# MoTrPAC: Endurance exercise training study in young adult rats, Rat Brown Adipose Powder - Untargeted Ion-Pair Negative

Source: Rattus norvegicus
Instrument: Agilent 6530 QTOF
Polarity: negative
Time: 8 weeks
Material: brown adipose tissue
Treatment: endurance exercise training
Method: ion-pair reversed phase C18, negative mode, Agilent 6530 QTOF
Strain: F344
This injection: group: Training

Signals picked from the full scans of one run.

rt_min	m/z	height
0.36	310.203	1.8e4
0.96	116.929	1.3e4
1.00	201.024	4.9e4
1.00	343.034	1.4e4
1.01	365.029	3.3e4
1.01	545.009	2.6e4
1.06	59.016	8.5e4
1.08	239.001	4.8e4
1.08	584.996	4.5e4
1.10	582.997	2.8e5
1.10	598.971	2.5e5
1.10	680.977	2.5e5
1.10	500.991	2.3e5
1.10	418.986	2.1e5
1.10	762.982	2.0e5
1.10	778.956	1.9e5
1.10	321.006	1.8e5
1.10	696.951	1.8e5
1.10	516.966	1.5e5
1.10	860.962	1.5e5
1.10	614.946	1.3e5
1.10	844.987	1.3e5
1.10	942.967	1.1e5
1.10	876.936	1.1e5
1.10	958.941	1.1e5
1.10	794.931	1.0e5
1.10	434.960	8.7e4
1.10	1040.947	8.1e4
1.10	336.980	8.0e4
1.10	712.925	7.3e4
1.10	1024.972	7.2e4
1.10	974.915	6.2e4
1.10	1122.952	5.9e4
1.10	1056.921	5.8e4
1.10	892.910	5.3e4
1.10	1138.926	5.1e4
1.10	532.940	5.0e4
1.10	1106.977	4.5e4
1.10	810.905	3.7e4
1.10	630.919	3.7e4
1.10	846.987	3.6e4
1.10	1154.902	3.2e4
1.10	1072.896	3.1e4
1.10	1188.981	2.7e4
1.10	990.891	2.7e4
1.10	1156.906	2.0e4
1.10	908.886	1.7e4
1.10	323.006	1.6e4
1.10	728.900	1.6e4
1.10	352.955	1.5e4
1.10	1170.877	1.5e4
1.10	450.935	1.2e4
1.11	141.021	4.7e5
1.11	223.026	1.1e5
1.11	156.995	5.9e4
1.11	1008.997	4.8e4
1.15	1075.022	2.6e4
1.15	732.033	2.2e4
1.15	912.017	1.8e4
1.20	220.119	7.5e4
1.21	179.056	1.2e5
1.21	239.077	4.0e4
1.21	359.120	1.8e4
1.23	145.062	1.2e5
1.23	316.117	9.8e4
1.23	214.049	6.0e4
1.23	242.080	4.5e4
1.23	542.216	3.5e4
1.23	104.035	3.4e4
1.23	285.112	3.2e4
1.23	131.046	2.1e4
1.23	331.128	1.9e4
1.23	471.151	1.6e4
1.23	325.126	1.6e4
1.23	361.137	1.4e4
1.23	500.169	1.4e4
1.25	381.111	2.7e5
1.25	410.127	7.7e4
1.25	763.226	3.5e4
1.25	638.213	3.4e4
1.25	792.244	3.0e4
1.25	402.165	2.9e4
1.25	660.157	2.9e4
1.25	667.230	2.9e4
1.25	917.259	2.1e4
1.25	1042.273	1.5e4
1.26	631.139	1.1e5
1.26	756.154	9.0e4
1.26	881.168	7.1e4
1.26	1006.182	5.6e4
1.26	506.124	5.5e4
1.26	1131.196	5.3e4
1.26	1124.124	3.4e4
1.26	589.093	2.6e4
1.26	1013.254	2.6e4
1.26	839.122	2.4e4
1.26	1138.267	2.2e4
1.26	883.166	2.0e4
1.26	964.136	2.0e4
1.26	758.151	2.0e4
1.26	633.137	1.9e4
1.26	721.180	1.5e4
1.26	846.195	1.4e4
1.26	1089.150	1.4e4
1.26	971.209	1.3e4
1.26	714.107	1.3e4
1.28	124.009	6.2e5
1.28	249.023	1.9e5
1.28	499.052	1.6e5
1.28	749.081	9.4e4
1.28	624.067	8.4e4
1.28	874.095	8.1e4
1.28	79.959	5.1e4
1.28	999.109	5.0e4
1.28	374.037	1.7e4
1.30	630.121	7.9e4
1.30	755.136	4.5e4
1.30	880.150	4.2e4
1.30	887.220	3.1e4
1.30	762.208	2.6e4
1.30	1005.164	2.0e4
1.30	1012.235	1.8e4
1.30	364.093	1.8e4
1.31	505.107	6.2e4
1.31	636.176	4.5e4
1.31	637.193	3.5e4
1.31	511.161	2.8e4
1.31	387.166	2.7e4
1.31	886.205	2.5e4
1.31	892.259	1.7e4
1.31	761.190	1.6e4
1.31	380.093	1.5e4
1.31	893.275	1.3e4
1.31	643.250	1.3e4
1.33	367.107	8.5e4
1.33	88.041	5.2e4
1.33	130.063	4.4e4
1.33	310.126	2.3e4
1.33	452.139	2.3e4
1.33	427.128	2.3e4
1.33	366.110	2.1e4
1.33	779.355	1.5e4
1.35	397.117	1.9e4
1.36	353.097	1.9e4
1.38	125.018	3.4e4
1.38	228.081	2.5e4
1.40	369.101	2.7e4
1.41	140.013	7.5e4
1.41	242.080	2.5e4
1.41	323.079	2.0e4
1.43	116.073	4.3e4
1.43	78.960	2.6e4
1.43	279.074	1.5e4
1.61	303.013	2.2e4
1.63	281.031	1.6e4
1.63	444.032	1.4e4
1.75	111.020	2.5e4
1.80	148.044	2.6e4
1.81	230.047	2.0e4
1.81	306.033	2.0e4
1.81	226.084	1.9e4
1.81	388.036	1.5e4
2.01	141.017	2.5e4
2.01	398.982	1.5e4
2.01	316.979	1.2e4
2.03	299.006	2.5e4
2.03	463.012	1.8e4
2.03	236.972	1.3e4
2.04	217.003	5.8e4
2.04	234.976	2.9e4
2.04	381.009	2.4e4
2.04	474.968	1.4e4
2.04	480.985	1.3e4
2.06	980.017	1.2e5
2.06	1037.932	4.4e4
2.06	456.996	1.3e4
2.08	374.993	1.5e4
2.08	556.971	1.3e4
2.21	180.067	5.2e4
2.21	333.143	2.2e4
2.21	283.164	2.1e4
2.29	151.026	4.5e4
2.36	447.172	1.6e4
2.36	523.156	1.3e4
2.39	283.164	6.6e4
2.39	130.087	5.1e4
2.39	436.242	3.3e4
2.39	289.184	3.0e4
2.39	365.168	2.7e4
2.39	430.223	2.6e4
2.39	518.245	1.9e4
2.39	589.319	1.8e4
2.39	442.261	1.6e4
2.39	583.300	1.4e4
2.41	374.157	6.3e4
2.41	359.150	2.9e4
2.41	212.090	2.7e4
2.41	512.226	1.9e4
2.41	377.122	1.5e4
2.41	380.177	1.4e4
